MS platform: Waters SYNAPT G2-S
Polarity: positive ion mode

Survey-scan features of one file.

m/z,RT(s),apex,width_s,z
702.537,728,4.2e2,19,-
705.532,728,4.0e2,10,-
785.663,728,3.9e2,7,-
701.532,728,3.9e2,25,-
494.566,729,2.8e3,7,1
732.507,729,8.9e2,11,-
566.389,729,7.4e2,28,-
550.343,729,6.7e2,41,-
689.479,729,6.6e2,24,-
739.567,729,4.6e2,11,-
952.727,729,3.9e2,70,-
946.754,730,4.4e2,15,1
177.113,730,4.2e2,70,-
505.183,731,1.2e3,33,-
891.671,731,5.7e2,25,-
684.201,731,4.6e2,7,-
686.555,731,4.0e2,14,-
526.432,731,3.9e2,18,-
751.571,732,1.7e3,13,1
291.142,732,4.7e2,37,-
656.494,732,4.6e2,8,-
828.649,732,4.5e2,20,-
902.728,732,4.5e2,31,-
813.601,732,4.3e2,22,-
668.617,732,4.3e2,25,-
871.742,732,4.3e2,50,-
774.613,733,6.1e2,9,-
731.520,733,6.0e2,17,-
887.709,733,4.3e2,25,-
818.624,733,4.1e2,11,-
783.612,734,6.0e2,7,-
792.597,734,5.0e2,10,-
354.285,734,4.8e2,32,-
691.496,734,4.4e2,18,-
704.553,734,4.3e2,11,-
683.508,734,4.0e2,7,-
752.071,735,1.2e3,16,2
593.420,735,6.5e2,21,-
638.483,735,5.4e2,35,-
195.123,735,4.0e2,86,-
